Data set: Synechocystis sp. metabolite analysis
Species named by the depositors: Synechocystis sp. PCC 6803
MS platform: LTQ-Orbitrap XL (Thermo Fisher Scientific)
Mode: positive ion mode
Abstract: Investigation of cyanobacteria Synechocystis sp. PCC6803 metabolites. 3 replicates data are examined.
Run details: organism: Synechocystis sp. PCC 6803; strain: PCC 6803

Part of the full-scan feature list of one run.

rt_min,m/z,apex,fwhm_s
18.95,643.1045,5.7e4,13
18.95,1699.9616,5.6e4,33
18.95,1147.3166,5.2e4,25
18.95,1006.2850,4.7e4,18
18.95,780.2183,4.3e4,10
18.95,523.1035,4.2e4,10
18.95,220.0684,4.2e4,15
18.95,306.0929,4.1e4,15
18.95,692.1245,4.0e4,25
18.95,1040.2905,3.9e4,13
18.95,163.0600,3.1e4,10
19.00,996.3264,1.5e5,15
19.00,677.1899,1.1e5,15
19.00,699.1720,1.0e5,18
19.00,724.2617,6.0e4,13
19.00,721.1537,5.6e4,18
19.00,808.1880,5.0e4,10
19.00,309.1307,4.6e4,328
19.00,515.1370,4.4e4,13
19.00,1025.4342,4.0e4,18
19.00,439.1570,3.4e4,13
19.00,1436.4393,3.2e4,33
19.00,712.8619,3.0e4,25
19.04,764.2235,2.0e5,13
19.04,786.2053,1.2e5,13
19.04,840.2031,1.0e5,25
19.04,810.3810,5.1e4,94
19.04,580.1933,4.7e4,18
19.04,348.0466,3.2e4,31
19.08,624.1370,1.6e5,25
19.08,340.0807,7.6e4,52
19.08,348.0573,7.5e4,24
19.08,1159.3398,5.2e4,18
19.08,862.1853,4.8e4,20
19.08,971.2006,4.3e4,15
19.12,330.0906,1.0e5,42
19.12,1099.9981,7.9e4,23
19.12,618.1290,5.1e4,25
19.12,348.0864,4.0e4,31
19.12,333.1403,3.6e4,15
19.12,309.5635,3.2e4,23
19.12,674.0456,3.1e4,15
19.12,1274.3003,3.0e4,10
19.17,915.2133,1.1e5,24
19.17,348.0628,1.0e5,36
19.17,949.2186,9.4e4,18
19.17,386.0260,9.2e4,24
19.17,222.0116,5.7e4,44
19.17,320.9746,4.4e4,47
19.17,547.1601,4.2e4,22
19.17,869.3104,4.2e4,54
19.17,535.2700,3.9e4,121
19.17,234.5388,3.9e4,24
19.17,581.1644,3.2e4,25
19.17,879.4487,3.1e4,62
19.21,983.9464,2.1e5,31
19.21,717.1153,1.8e5,19
19.21,630.0819,1.8e5,27
19.21,460.0215,1.3e5,22
19.21,940.4298,1.1e5,70
19.21,652.0639,7.6e4,24
19.21,408.0080,7.1e4,24
19.21,739.0972,7.1e4,22
19.21,937.1953,6.7e4,25
19.21,278.0634,6.2e4,40
19.21,172.0716,4.8e4,12
19.21,528.0091,4.2e4,19
19.21,1240.2939,3.7e4,15
19.21,761.0794,3.3e4,21
19.21,275.1348,3.0e4,12
19.25,608.1000,2.0e5,31
19.25,578.1575,1.7e5,47
19.25,1042.1970,5.3e4,19
19.25,548.2691,4.9e4,60
19.25,348.0496,4.8e4,19
19.25,955.1632,4.7e4,21
19.25,994.9374,4.3e4,27
19.25,348.0897,4.2e4,21
19.25,521.0665,4.0e4,34
19.25,711.1285,3.9e4,34
19.25,951.4209,3.7e4,80
19.29,225.0158,1.7e5,62
19.29,956.3438,8.2e4,39
19.29,262.0402,4.5e4,63
19.29,219.0723,4.1e4,34
19.33,1032.2125,4.8e4,36
19.33,543.0486,3.5e4,49
19.37,682.1267,1.2e5,21
19.37,939.2108,1.2e5,21
19.37,941.4327,5.7e4,62
19.37,586.1601,5.2e4,45
19.37,548.1381,4.6e4,21
19.37,348.0922,3.9e4,28
19.37,1127.3504,3.7e4,12
19.37,190.0822,3.5e4,19
19.37,609.1042,3.3e4,36
19.37,595.0937,3.1e4,26
19.37,1177.2583,2.9e4,19
19.37,1403.0979,2.9e4,42
19.40,917.2289,1.9e5,21
19.40,808.2136,1.8e5,19
19.40,548.1612,1.7e5,21
19.40,1084.0024,1.5e5,24
19.40,348.0792,1.3e5,36
19.40,940.9313,1.1e5,66
19.40,562.1624,1.0e5,26
19.40,566.1937,7.6e4,19
19.40,548.2247,7.3e4,21
19.40,1115.3266,6.4e4,19
19.40,1242.3106,5.5e4,16
19.40,546.1881,5.3e4,26
19.40,551.8531,4.5e4,127
19.40,810.8831,3.8e4,167
19.40,961.1925,3.8e4,24
19.40,548.2333,3.7e4,16
19.40,1155.2763,3.4e4,19
19.40,601.0948,3.0e4,16
19.40,810.8671,2.9e4,87
19.44,1093.3445,2.1e5,19
19.44,293.5687,1.7e5,19
19.44,1095.3608,1.6e5,14
19.44,1210.3443,1.1e5,19
19.44,1117.3425,9.7e4,16
19.44,830.1953,9.0e4,24
19.44,882.2400,7.8e4,19
19.44,285.5800,5.2e4,21
19.44,602.1030,5.0e4,24
19.44,608.1210,4.4e4,24
19.44,1156.4572,4.0e4,16
19.44,911.2421,3.4e4,19
19.44,945.1793,3.1e4,37
19.44,904.2219,3.0e4,14
19.48,586.1392,2.0e5,21
19.48,548.1657,1.9e5,16
19.48,357.0456,1.3e5,31
19.48,1010.2309,1.2e5,31
19.48,660.1347,1.0e5,26
19.48,1139.3242,7.4e4,16
19.48,548.1552,7.1e4,16
19.48,548.2139,6.5e4,19
19.48,546.1537,6.3e4,16
19.48,810.4412,4.8e4,215
19.48,1232.3258,4.4e4,21
19.48,234.9978,4.2e4,31
19.48,940.2145,3.6e4,19
19.48,1141.4959,3.4e4,44
19.48,1137.3077,3.4e4,21
19.48,1094.9934,3.1e4,28
19.52,707.1313,1.7e5,51
19.52,308.0641,1.3e5,28
19.52,852.1773,4.8e4,21
19.52,435.1355,4.7e4,17
19.52,716.0790,3.8e4,39
19.52,178.4950,3.2e4,57
19.60,315.0766,3.8e4,10
19.64,202.0475,9.8e4,23
19.64,304.1001,6.0e4,16
19.64,810.3730,3.7e4,28
19.69,265.1029,7.8e4,34
19.69,511.1703,6.4e4,20
19.69,729.1133,4.8e4,34
19.69,200.0758,4.3e4,22
19.69,708.1350,4.2e4,42
19.69,810.8874,3.0e4,21
19.79,307.0792,4.1e4,20
19.79,960.3531,3.8e4,19
19.84,410.1668,6.7e4,23
19.84,299.0817,5.4e4,24
19.90,215.1253,4.0e4,426
19.95,236.9981,6.6e4,61
19.95,174.9380,3.3e4,84
20.06,242.9824,8.5e4,90
20.12,235.1741,4.4e4,43
20.12,430.9136,4.2e4,163
20.17,294.9388,7.6e4,189
20.23,378.0427,3.9e4,30
20.23,505.1763,3.2e4,30
20.29,220.0927,3.2e4,20
20.34,552.1783,1.3e5,23
20.34,1109.6624,7.6e4,262
20.34,541.9488,3.4e4,59
20.39,242.9253,5.5e4,172
20.39,562.3360,4.5e4,183
20.45,362.9262,5.7e4,183
20.45,578.1941,3.3e4,30
20.50,522.2028,4.2e4,33
20.50,595.1456,3.3e4,33
20.56,446.1592,8.9e4,30
20.56,487.1657,5.6e4,36
20.56,325.1128,3.5e4,33
20.56,378.0805,3.1e4,26
20.56,1063.0012,3.0e4,17
20.62,432.1617,1.1e5,46
20.62,536.1834,8.8e4,23
20.62,235.1757,6.3e4,59
20.62,810.3829,5.7e4,46
20.62,810.9431,4.6e4,197
20.62,609.2580,3.2e4,59
20.62,900.3843,3.0e4,153
20.67,612.2004,3.0e4,20
